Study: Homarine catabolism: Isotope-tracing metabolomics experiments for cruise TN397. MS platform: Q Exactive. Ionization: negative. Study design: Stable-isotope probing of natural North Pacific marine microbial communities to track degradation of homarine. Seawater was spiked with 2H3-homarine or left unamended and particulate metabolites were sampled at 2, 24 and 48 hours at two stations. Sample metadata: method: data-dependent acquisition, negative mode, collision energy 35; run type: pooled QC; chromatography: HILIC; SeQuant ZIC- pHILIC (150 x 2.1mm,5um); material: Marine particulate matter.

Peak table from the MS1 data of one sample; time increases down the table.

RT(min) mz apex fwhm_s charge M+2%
14.85 195.0682 1.8e5 2 - -
14.85 78.9177 1.0e5 10 - -
14.86 194.7837 2.1e5 3 - -
14.86 80.9157 1.3e5 56 - -
14.86 100.9539 1.1e5 2 - -
14.87 114.0185 1.2e5 12 - -
14.87 137.9398 3.5e5 15 - -
14.88 81.0446 4.6e5 22 - -
14.88 96.7129 4.2e5 3 - -
14.88 154.9648 1.5e5 10 - -
14.88 76.9868 3.5e5 1 - -
14.88 115.0391 1.3e5 7 - -
14.89 86.0236 4.1e5 47 - -
14.89 137.0347 1.3e5 10 - -
14.89 121.0397 1.5e5 5 - -
14.89 149.0460 1.0e5 5 - -
14.90 96.9416 5.6e5 4 - -
14.90 144.0558 1.3e5 6 - -
14.90 177.0776 1.2e5 5 - -
14.90 108.0555 9.4e4 4 - -
14.90 138.9370 2.7e5 8 - -
14.90 85.0283 1.2e5 9 - -
14.91 76.0028 1.3e5 7 - -
14.91 101.0234 1.1e5 2 - -
14.92 82.0286 4.3e5 14 - -
14.92 94.0288 9.5e4 9 - -
14.92 173.0825 9.2e4 4 - -
14.92 69.0082 1.6e5 10 - -
14.93 88.0393 1.1e5 21 - -
14.93 194.7836 9.5e4 3 - -
14.93 152.9168 5.8e5 23 - -
14.93 61.0007 5.5e5 7 - -
14.94 61.1150 3.2e5 4 - -
14.95 61.0011 3.2e5 2 - -
14.97 96.7130 2.1e5 2 - -
14.98 97.0097 4.9e5 2 - -
15.00 138.9370 2.4e5 4 - -
15.01 61.0016 1.4e5 4 - -
15.02 96.9096 2.9e5 1 - -
15.02 61.0006 2.7e5 6 - -
15.04 191.0192 2.1e5 4 - -
15.04 184.9756 1.0e5 5 - -
15.08 88.9869 1.5e5 8 - -
15.10 122.0349 2.0e5 3 - -
15.10 121.0285 1.2e5 2 - -
15.12 61.1150 1.4e5 2 - -
15.13 132.9834 1.9e5 8 - -
15.13 61.0165 3.7e5 1 - -
15.14 122.0349 2.1e5 1 - -
15.15 80.9640 3.0e5 2 - -
15.16 98.9548 5.2e5 2 - -
15.17 61.0174 2.4e5 3 1 -
15.17 110.0354 1.6e5 2 - -
15.19 61.0166 4.7e5 2 1 -
15.20 98.9548 4.6e5 2 - -
15.20 81.0446 3.1e5 4 - -
15.20 105.0447 2.7e5 6 - -
15.20 136.0507 2.2e5 3 - -
15.21 122.0349 2.1e5 3 - -
15.23 98.9548 4.2e5 3 - -
15.23 81.0446 3.0e5 1 - -
15.23 122.0349 2.0e5 1 - -
15.23 99.0188 1.6e5 4 - -
15.25 105.0447 3.2e5 3 - -
15.25 80.9640 3.0e5 5 - -
15.25 122.0349 2.7e5 2 1 -
15.27 80.9640 3.0e5 3 - -
15.28 122.0349 1.7e5 1 - -
15.29 81.0446 2.6e5 3 - -
15.30 61.0174 2.5e5 3 - -
15.30 128.9670 1.9e5 14 - -
15.30 61.0166 4.4e5 3 - -
15.30 166.0536 1.0e5 32 - -
15.31 82.0287 4.2e5 20 - -
15.31 105.0447 3.3e5 1 - -
15.31 97.0396 1.8e5 9 - -
15.31 99.0188 1.8e5 3 - -
15.32 122.0349 2.4e5 1 - -
15.32 61.0019 1.1e5 2 - -
15.32 146.0715 9.9e4 23 - -
15.34 87.0076 1.2e5 92 - -
15.34 61.0167 4.9e5 1 - -
15.36 61.0172 3.0e5 1 - -
15.38 122.0349 2.9e5 4 - -
15.40 76.9868 2.1e5 5 - -
15.42 105.0447 3.6e5 11 - -
15.42 134.0350 2.8e5 21 1 -
15.42 121.0397 1.4e5 11 - -
15.42 81.0446 3.9e5 9 - -
15.43 61.0167 4.0e5 3 - -
15.43 122.0349 2.8e5 4 - -
15.43 99.0188 2.0e5 9 - -
15.44 75.9934 2.6e5 39 - -
15.45 82.0286 4.0e5 5 - -
15.45 80.9640 3.5e5 13 - -
15.45 61.0172 2.5e5 1 - -
15.46 76.9902 3.2e5 39 - -
15.46 75.0075 1.8e5 21 - -
15.46 122.0349 2.7e5 3 - -
15.46 111.0553 2.1e5 12 - -
15.47 61.1150 1.3e5 5 - -
15.51 121.0286 1.1e5 34 - -
15.51 61.0007 1.8e5 7 - -
15.52 134.0350 2.5e5 9 - -
15.52 93.0334 1.8e5 34 - -
15.54 86.0236 3.4e5 42 - -
15.54 76.9868 3.1e5 2 - -
15.54 98.0236 1.7e5 3 1 -
15.54 80.9640 3.3e5 1 - -
15.55 82.0287 4.0e5 3 - -
15.55 122.0349 2.7e5 4 - -
15.56 61.0174 2.0e5 1 - -
15.56 61.0166 2.8e5 2 - -
15.57 90.0086 2.3e5 23 - -
15.58 105.0447 4.1e5 11 - -
15.58 81.0446 4.0e5 5 - -
15.58 122.0349 2.9e5 1 1 -
15.58 134.0350 2.9e5 6 - -
15.58 123.0553 2.8e5 8 1 -
15.58 124.0506 2.7e5 23 - -
15.58 110.0349 2.6e5 21 - -
15.58 111.0553 2.5e5 10 - -
15.58 121.0509 2.5e5 23 - -
15.58 107.0240 2.2e5 9 - -
15.58 150.0664 2.1e5 22 - -
15.58 98.0236 2.1e5 92 - -
15.58 157.0512 2.0e5 23 - -
15.58 159.0669 1.8e5 22 - -
15.58 171.0669 1.8e5 20 - -
15.58 138.0664 1.4e5 22 - -
15.58 96.0556 1.2e5 25 - -
15.58 144.0558 1.1e5 18 - -
15.58 113.0345 1.0e5 25 - -
15.58 89.0232 1.0e5 112 - -
15.58 137.0347 9.1e4 22 - -
15.59 99.0189 2.1e5 5 - -
15.59 147.0667 1.3e5 24 - -
15.60 61.0165 3.1e5 1 - -
15.61 61.0172 3.3e5 1 - -
15.62 80.9640 3.3e5 5 - -
15.62 131.0354 3.1e5 20 - -
15.62 133.0510 2.2e5 24 - -
15.62 166.0536 1.1e5 121 - -
15.62 100.0393 9.7e4 20 - -
15.63 82.0287 4.5e5 3 1 -
15.63 122.0349 2.7e5 3 - -
15.63 149.0460 1.1e5 23 - -
15.64 61.0166 4.0e5 2 - -
15.64 61.0009 1.4e5 2 - -
15.64 175.0242 1.2e5 9 - -
15.65 80.9640 3.4e5 1 - -
15.66 81.0446 4.9e5 2 - -
15.66 82.0287 4.7e5 3 - -
15.66 136.0507 3.8e5 22 - -
15.66 95.0239 3.1e5 24 - -
15.66 163.0618 2.7e5 22 - -
15.66 97.0396 2.2e5 23 - -
15.66 66.0085 2.2e5 20 - -
15.66 99.0188 2.0e5 9 - -
15.66 121.0397 1.5e5 14 - -
15.66 162.0665 1.4e5 24 - -
15.66 125.0346 1.3e5 25 - -
15.66 116.0244 1.1e5 23 - -
15.67 80.9640 3.3e5 9 - -
15.68 61.0166 3.6e5 2 - -
15.69 110.0354 1.2e5 1 - -
15.70 61.0169 4.4e5 2 - -
15.70 116.9275 1.4e5 6 - -
15.72 122.0348 1.3e5 1 - -
15.73 61.1150 1.2e5 3 - -
15.75 61.0164 3.0e5 1 - -
15.77 120.0556 1.8e5 9 - -
15.78 116.9274 2.1e5 5 - -
15.80 81.0446 2.3e5 4 - -
15.80 61.0006 1.7e5 18 - -
15.81 121.0285 1.1e5 8 - -
15.83 81.0446 2.1e5 2 - -
15.85 80.9640 2.8e5 7 - -
15.85 92.0242 3.1e5 4 - -
15.85 81.0446 2.3e5 4 - -
15.85 122.0349 1.5e5 9 - -
15.88 61.0167 4.8e5 1 1 -
15.89 121.0285 1.1e5 3 - -
15.89 76.9902 3.3e5 18 - -
15.89 122.0349 1.6e5 2 - -
15.91 61.1151 1.0e5 1 - -
15.92 61.0166 2.7e5 1 - -
15.92 116.9275 2.6e5 9 - -
15.94 122.0349 1.5e5 5 - -
15.94 86.0235 2.3e5 17 - -
15.95 61.0168 4.7e5 2 1 -
15.95 116.9274 2.9e5 2 - -
15.96 61.0165 5.8e5 1 1 -
15.96 81.0446 2.4e5 3 - -
15.96 121.0285 1.1e5 13 - -
15.97 61.0174 3.1e5 2 1 -
15.98 95.9790 1.1e5 127 - -
16.02 61.0166 3.4e5 1 - -
16.02 132.0557 3.6e5 16 - -
16.02 81.0446 2.2e5 6 - -
